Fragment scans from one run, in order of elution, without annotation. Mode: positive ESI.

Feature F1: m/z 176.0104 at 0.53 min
tall (>50%) at m/z 95.0091 104.0155.
medium (10-50%) at m/z 76.9983 86.0039 86.9907 116.0063 125.0115 146.0106.
short (<10%) at m/z 96.0088 105.0147 107.0038 116.9967.

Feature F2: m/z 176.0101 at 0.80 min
tall (>50%) at m/z 95.0096 116.0063.
medium (10-50%) at m/z 86.0025 86.9918 96.0080 104.0147 125.0114 146.0019.
short (<10%) at m/z 72.9899 77.9812 102.9543 109.0032 115.8368 118.9923.

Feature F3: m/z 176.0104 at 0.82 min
tall (>50%) at m/z 95.0093.
medium (10-50%) at m/z 86.0043 104.0152 116.0049 125.0130.
short (<10%) at m/z 76.9953 77.9864 86.9980 95.0872 134.9809.

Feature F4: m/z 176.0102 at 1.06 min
tall (>50%) at m/z 86.0028 95.0084 116.0053.
medium (10-50%) at m/z 76.9977 79.0257 85.1106 86.9861 87.8789 104.0152 105.0135 106.9984 109.9879 116.1402 118.9941 125.0142.
short (<10%) at m/z 101.8774 122.9780 139.0026.

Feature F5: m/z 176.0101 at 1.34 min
tall (>50%) at m/z 95.0101.
medium (10-50%) at m/z 74.8752 86.0023 95.9939 104.0142 116.0046 125.0117 136.9638.
short (<10%) at m/z 71.0086 76.9970 79.0121 94.9603 95.1307 105.0169 107.9505 111.0207 124.9946.

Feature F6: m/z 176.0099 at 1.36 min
tall (>50%) at m/z 95.0097 104.0166.
medium (10-50%) at m/z 96.0080 116.0053 125.0105.
short (<10%) at m/z 85.9725 86.0016 86.9891 98.9881 108.9984 118.9937 134.0169.

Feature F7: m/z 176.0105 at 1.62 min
tall (>50%) at m/z 95.0099.
medium (10-50%) at m/z 76.9952 86.0028 86.9903 104.0168 116.0055.
short (<10%) at m/z 97.9950 108.9976 125.0154 170.9980.

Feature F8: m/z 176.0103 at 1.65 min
tall (>50%) at m/z 95.0090 104.0148 125.0102.
medium (10-50%) at m/z 95.9986 105.0124 116.0052 118.9455 146.0090.
short (<10%) at m/z 76.9981 86.0040 86.9917 98.9836 102.9418 119.9896 121.1506 147.0133.

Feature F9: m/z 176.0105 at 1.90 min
tall (>50%) at m/z 95.0079.
medium (10-50%) at m/z 86.0029 86.9934 104.0142 116.0048 146.0071.
short (<10%) at m/z 69.9824 72.0157 76.9380 76.9960 78.0631 95.9994 102.9542 116.1352 116.9945 118.1229 125.0127 126.0018 138.0014 155.9409.

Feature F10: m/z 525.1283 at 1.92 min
tall (>50%) at m/z 137.0232.
medium (10-50%) at m/z 197.0440 347.0439 361.0546 379.0667.
short (<10%) at m/z 81.0345 138.0265 225.0395 303.0560 348.0410 380.0724.

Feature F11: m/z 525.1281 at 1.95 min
tall (>50%) at m/z 137.0232.
medium (10-50%) at m/z 197.0428 361.0547 379.0657.
short (<10%) at m/z 138.0250 225.0401 303.0526 335.0820 347.0387 380.0730.

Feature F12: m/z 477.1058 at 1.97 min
tall (>50%) at m/z 331.0456.
medium (10-50%) at m/z 137.0233 332.0484.
short (<10%) at m/z 153.0189 303.0515.

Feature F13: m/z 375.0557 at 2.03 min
tall (>50%) at m/z 197.0112 242.0172.
medium (10-50%) at m/z 70.9774 85.0242 106.9943 138.0163 153.0179 170.0222 175.0161 183.0116 184.1664 206.0162 207.0065 212.0205 221.0123 228.0216 231.0188 233.0159 245.0258 263.0068 273.9846 297.0349 305.0051 331.9705 333.0314 335.0335 349.9931 352.0033.

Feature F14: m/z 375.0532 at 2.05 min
tall (>50%) at m/z 242.0187.
medium (10-50%) at m/z 137.0240 170.0265 174.0045 175.0176 188.0089 198.0241 202.0251 212.0158 222.9888 233.0130 263.0142 266.0036 267.0425 297.0384 321.0142 334.0420 336.0149.
short (<10%) at m/z 109.0741 154.0060 197.0085 203.0297 205.0263 206.0129 236.0194 248.9955 260.0005 345.0233.

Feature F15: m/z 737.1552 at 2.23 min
tall (>50%) at m/z 333.0632 407.0314 425.0417 721.0734.
medium (10-50%) at m/z 85.0268 334.0629 389.0162 408.0314 703.0833 722.0779.
short (<10%) at m/z 71.0474 75.0462 129.0589 371.0052 405.9817 409.0293 410.0206 426.0385 429.0072 535.0729 704.0753 723.0936.

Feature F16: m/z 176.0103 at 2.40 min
tall (>50%) at m/z 95.0093.
medium (10-50%) at m/z 86.9944 96.0003 104.0139 116.0043 125.0108.
short (<10%) at m/z 74.0115 79.0205 86.0023 87.9275 87.9972 106.9994 107.0986 117.9973 136.9555 137.0012 146.0028.

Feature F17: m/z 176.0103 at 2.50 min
tall (>50%) at m/z 95.0092.
medium (10-50%) at m/z 86.0045 86.9919 104.0173 116.0053 146.0103.
short (<10%) at m/z 76.9968 77.9885 78.9592 78.9871 96.0006 100.9757 108.9939 117.9978 118.0140 120.9935 125.0107.

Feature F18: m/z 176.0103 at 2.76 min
tall (>50%) at m/z 95.0093.
medium (10-50%) at m/z 86.0024 96.0024 104.0138 116.0079 125.0112.
short (<10%) at m/z 76.9970 77.0343 77.9884 86.9831 89.0376 105.0116 107.9925 111.0455 126.0061 137.0030 146.0059.

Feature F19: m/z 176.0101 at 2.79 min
tall (>50%) at m/z 95.0091.
medium (10-50%) at m/z 86.0011 86.9921 104.0148 116.0065 125.0090.
short (<10%) at m/z 76.9965 77.9847 86.1100 95.0739 95.9956 96.0130 97.0053 97.9948 103.9762 105.0105 118.9967 129.0047 146.0109.

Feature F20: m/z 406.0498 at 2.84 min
tall (>50%) at m/z 316.0381 337.0412.
medium (10-50%) at m/z 121.0307 153.0201 286.0346 298.0318 308.9971 317.0431 346.0422.
short (<10%) at m/z 104.0607 137.0492 140.0525 164.1479 169.0589 206.2614 217.0300 226.0381 280.0020 295.0099 307.2643 325.0354 329.9758 347.0332 359.0254 363.0343 375.0477 388.0348 396.0585.

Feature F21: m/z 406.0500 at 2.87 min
tall (>50%) at m/z 316.0431.
medium (10-50%) at m/z 102.0088 121.0297 153.0193 159.0740 193.0201 247.0245 273.0298 306.9723 307.0371 328.0498 345.0733 375.0169 375.0472 380.9156 387.0541 400.0631.
short (<10%) at m/z 79.0215 121.0495 152.0582 217.0487 307.1962 307.2259 320.0175 337.0428 338.0413 346.0367 356.7466.

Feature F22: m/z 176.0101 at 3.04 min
tall (>50%) at m/z 95.0098 104.0150 116.0058.
medium (10-50%) at m/z 86.0042 86.9934 125.0110 146.0073.
short (<10%) at m/z 74.9752 76.0286 76.9983 87.9287 88.0015 89.0721 95.9800 95.9979 102.9520 105.0129 117.0133 129.0048 137.0007 155.9413.

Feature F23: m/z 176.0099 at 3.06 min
tall (>50%) at m/z 95.0098 104.0149.
medium (10-50%) at m/z 76.9987 86.0039 86.9921 96.0018 116.0059.
short (<10%) at m/z 80.0130 94.9524 105.0120 118.0008 118.0382 125.0132 126.0122 137.0025 146.0062.

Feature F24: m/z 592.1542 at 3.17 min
tall (>50%) at m/z 183.0305 287.0924.
medium (10-50%) at m/z 168.0060 288.0939 361.0626 379.0730.
short (<10%) at m/z 103.0526 131.0499 184.0355 186.0183 234.0086 259.9853 268.9969 325.0454 343.0514 346.0397 347.0242 360.0173 362.0659 364.0555 380.0695.

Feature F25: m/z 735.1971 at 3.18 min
tall (>50%) at m/z 183.0293 287.0938.
medium (10-50%) at m/z 168.0050 288.0977 361.0616 379.0720 629.1384.
short (<10%) at m/z 131.0497 184.0356 186.0167 259.9844 343.0520 346.0367 362.0659 364.0486 380.0762 611.1259 612.1274 630.1456 631.1453.

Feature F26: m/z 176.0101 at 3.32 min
tall (>50%) at m/z 95.0087.
medium (10-50%) at m/z 86.0056 86.9921 104.0152 116.0057 125.0107.
short (<10%) at m/z 77.9871 87.9947 94.9726 96.9970 105.0175 129.0068 146.0036.

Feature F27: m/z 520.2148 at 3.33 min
tall (>50%) at m/z 158.0123 176.0229 200.0235 218.0326.
medium (10-50%) at m/z 83.0854 96.0441 138.0569 139.0370 140.0023 194.0103 222.0757 260.0449 320.2544 382.1804 382.6811 442.2022 476.3008.
short (<10%) at m/z 85.0300 97.0257 98.9731 109.0307 141.0028 144.0905 181.0555 240.0883 296.0371 352.2022 374.2749.

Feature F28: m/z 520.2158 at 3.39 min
tall (>50%) at m/z 158.0113 176.0216 200.0232 218.0322.
medium (10-50%) at m/z 96.0412 113.0346 138.0523 140.0009 194.0339 204.0644 224.0382 240.0876 260.0453 296.2617 352.1173 368.1672 382.1749 392.2805 442.1964 443.2034 476.3004.
short (<10%) at m/z 95.0854 222.0810 227.1422 292.1464 320.2613 341.1595 379.0811.

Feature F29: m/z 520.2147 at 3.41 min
tall (>50%) at m/z 158.0115 176.0224 218.0319.
medium (10-50%) at m/z 83.0858 116.9842 140.0005 182.0059 194.0325 200.0235 219.0359 236.0477 254.2476 260.0445 320.2556 340.6625 374.2666 377.1773 442.1962 476.2985.
short (<10%) at m/z 113.0384 121.1028 138.0558 149.1313 255.1521 278.0563 382.1789 392.2784 400.1876.

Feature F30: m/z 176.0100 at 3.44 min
tall (>50%) at m/z 95.0092.
medium (10-50%) at m/z 86.0041 104.0126 116.0049.
short (<10%) at m/z 76.9999 86.9914 94.9845 96.0051 105.0061 107.9904 109.9836 125.0129 146.0092.

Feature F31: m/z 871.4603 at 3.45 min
tall (>50%) at m/z 138.0554 650.3696.
medium (10-50%) at m/z 81.0697 95.0882 113.0358 126.0525 144.0645 168.0633 186.0726 204.0848 222.0769 263.2370 346.2705 352.1108 418.2967 484.3057 502.3218 503.3285 614.3573 651.3748.
short (<10%) at m/z 107.9234 134.0671 135.1148 240.0856 419.2776 596.3431 624.3506 668.3738.

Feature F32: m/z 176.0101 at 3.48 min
tall (>50%) at m/z 95.0096.
medium (10-50%) at m/z 86.0013 86.9937 104.0142 116.0048 116.9956 125.0099.
short (<10%) at m/z 69.9827 76.9974 77.9888 96.0006 98.0669 109.9871 134.0182 146.0062.

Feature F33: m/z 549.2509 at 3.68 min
tall (>50%) at m/z 275.1293.
medium (10-50%) at m/z 165.0547 219.0652 233.0818 276.1319.

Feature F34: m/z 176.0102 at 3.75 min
tall (>50%) at m/z 95.0103 104.0138.
medium (10-50%) at m/z 86.0059 95.9982 109.0263 116.0046 125.0062 146.0068.
short (<10%) at m/z 76.9981 86.9918 97.0035 97.9913 98.1045 111.9086 116.9925 118.0037 136.9623.

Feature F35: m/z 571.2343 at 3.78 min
tall (>50%) at m/z 297.1115.
medium (10-50%) at m/z 298.1162 315.1221.

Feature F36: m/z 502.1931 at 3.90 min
tall (>50%) at m/z 502.1903.
medium (10-50%) at m/z 102.0370 105.0698 132.0572 133.0659 135.0434 162.0585 177.0549 229.0862.
short (<10%) at m/z 133.0316 142.0780 147.0802 157.1015 160.0412 163.0634 165.0917 173.0962 189.0540 201.0539 230.0900 241.0878 267.0998 281.1180 309.1096 326.1447 341.0870 341.1403 442.1721.

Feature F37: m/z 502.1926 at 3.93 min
tall (>50%) at m/z 162.0582 502.1912.
medium (10-50%) at m/z 95.0479 102.0374 105.0704 132.0574 133.0309 133.0633 135.0421 142.0769 177.0535 227.0703 229.0829 281.1218 341.1382.
short (<10%) at m/z 119.0152 147.0850 154.0787 160.0430 163.0537 165.0912 166.0326 201.0546 203.0770 230.0898 243.0676 326.1474 341.0791.

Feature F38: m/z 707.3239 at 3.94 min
tall (>50%) at m/z 351.1568 379.1529.
medium (10-50%) at m/z 349.1415 350.1458 352.1609 380.1553.
short (<10%) at m/z 199.0359.

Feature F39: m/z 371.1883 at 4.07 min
tall (>50%) at m/z 229.0872.
medium (10-50%) at m/z 129.0713 135.0465 142.0828 157.1017 173.0830 225.0885 230.0899 235.9985 325.3281.
short (<10%) at m/z 128.0694 177.0552 201.0907 203.0685 215.0718 231.0628 241.0926 256.1115 271.0945 312.1595 329.1722.

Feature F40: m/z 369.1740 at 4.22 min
tall (>50%) at m/z 149.0577 243.1024.
medium (10-50%) at m/z 91.0598 104.8614 128.0470 129.0741 131.0775 133.1026 144.0558 145.0707 152.0677 161.1001 171.0833 172.0514 174.0033 183.0273 183.0883 184.0935 195.0827 199.0420 214.0537 215.0708 217.0864 226.0594 241.0828 269.0865 307.8906 337.1396.

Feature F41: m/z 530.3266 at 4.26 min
tall (>50%) at m/z 305.1848.
medium (10-50%) at m/z 91.0534 306.1913.
short (<10%) at m/z 92.0579 134.0958 142.1213 169.1341 225.1968 259.1771.

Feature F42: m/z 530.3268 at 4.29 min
tall (>50%) at m/z 91.0545 305.1890.
medium (10-50%) at m/z 123.1219 149.1324 165.0594 205.1952 218.0687 376.1796.
short (<10%) at m/z 93.0705 100.1151 135.1171 168.0647 178.0945 222.2202 235.1184 254.0963 259.1850 267.1036 279.1535 294.1306 306.1801 307.1237 373.1864 373.2398 483.3740 496.3556.

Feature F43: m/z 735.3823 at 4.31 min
tall (>50%) at m/z 735.3893.
medium (10-50%) at m/z 425.2201.
short (<10%) at m/z 222.0852 222.1089 266.1041 294.1358 295.1433 321.1453 322.1407 365.1737 393.1645 393.2010 394.1794 421.1967 426.2287 437.2005 465.2375 492.2333 493.2441 520.2703 564.2659 592.2960 593.2945 636.3148 663.3286 664.3330 691.3664 692.3438.

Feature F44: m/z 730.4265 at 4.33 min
tall (>50%) at m/z 144.1029 685.4103.
medium (10-50%) at m/z 72.0803 172.0968 172.1346 173.1009 200.1293 272.1542 315.1945 316.1950 343.1907 343.2263 371.2175 443.2415 514.3134 586.3354 713.4022 714.4003.
short (<10%) at m/z 124.1233 157.0141 311.1656 343.1571 344.1982 344.2455 542.3146 614.3317 686.3534 686.4086.

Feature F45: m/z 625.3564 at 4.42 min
tall (>50%) at m/z 177.0551 229.0867 313.1802.
medium (10-50%) at m/z 135.0441 157.1019 189.0564 203.0702 230.0886.
short (<10%) at m/z 95.0853 137.1329 178.0575 179.1412 201.0889 203.0458 204.0761 215.0687 216.0791 217.0887 231.1027 243.1026 271.1320 314.1844.

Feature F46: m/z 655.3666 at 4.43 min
tall (>50%) at m/z 259.0966 343.1908.
medium (10-50%) at m/z 177.0581 219.0665 229.0878 233.0799 313.1779 344.1973.
short (<10%) at m/z 95.0839 137.1335 165.0534 172.0863 179.1425 187.1114 203.0700 215.1099 231.0614 231.1030 260.0996 261.1097 273.1156 275.1293 331.2215.

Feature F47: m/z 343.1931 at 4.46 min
tall (>50%) at m/z 233.0814 259.0953.
medium (10-50%) at m/z 95.0118 109.0637 137.1299 165.0564 165.0958 172.0852 187.1100 215.0737 219.0656 261.1200 343.1887.
short (<10%) at m/z 81.0487 121.0286 123.0808 142.0761 158.0479 164.9993 180.1411 189.1039 200.0742 215.0354 227.1139 234.0916 241.0835 269.1164 275.1269.

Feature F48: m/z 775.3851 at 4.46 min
tall (>50%) at m/z 251.0677 365.1721 433.2005.
medium (10-50%) at m/z 205.1100 252.0739 264.2473 269.0820 364.2840 365.1321 366.1900 434.2129 466.2279.
short (<10%) at m/z 205.1992 235.1557 248.1563 268.1106 335.1274 338.1754 362.0652 366.1416 367.9619 421.2050 468.3189 479.3866 615.5131 724.2329 738.5201 743.4050.

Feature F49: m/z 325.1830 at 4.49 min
tall (>50%) at m/z 243.1012.
medium (10-50%) at m/z 129.0658 141.0702 142.0756 155.0653 159.0756 165.0699 166.0784 169.0643 184.0881 200.0833.
short (<10%) at m/z 119.0911 128.0622 131.0540 131.0843 143.0824 145.0625 151.0396 187.0432 187.1086 199.1140 201.0567 201.0940 203.0691 218.0182 227.0644 244.1140 258.1188.

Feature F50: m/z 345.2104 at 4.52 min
tall (>50%) at m/z 189.0555 203.0701.
medium (10-50%) at m/z 135.0419 177.0546 179.1448 231.0995 245.1205 271.1394 313.1769.
short (<10%) at m/z 79.0525 93.0690 121.0406 129.0677 137.1358 142.0811 159.1006 161.0598 173.0545 173.0945 188.0483 189.9854 190.0649 204.0770 207.0924 215.0696 228.0797 257.1126 314.1808.

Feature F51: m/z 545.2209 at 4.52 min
tall (>50%) at m/z 273.1122.
medium (10-50%) at m/z 129.0672 135.1134 153.0568 165.0328 174.0965 177.0602 193.1245 203.0731 210.1105 231.0664 232.0627 297.1164 327.1599 339.1533 341.1860 363.1601 477.1468 506.2581 545.2253.
short (<10%) at m/z 109.0628 186.1053 207.0654 227.0656 275.1190 311.1406 376.1186 510.2377.

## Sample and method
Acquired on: Maxis II HD Bruker q-TOF
This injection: material: (E)-3-(3-hydroxy-4-methoxyphenyl)prop-2-enoic acid; run type: standard
Project: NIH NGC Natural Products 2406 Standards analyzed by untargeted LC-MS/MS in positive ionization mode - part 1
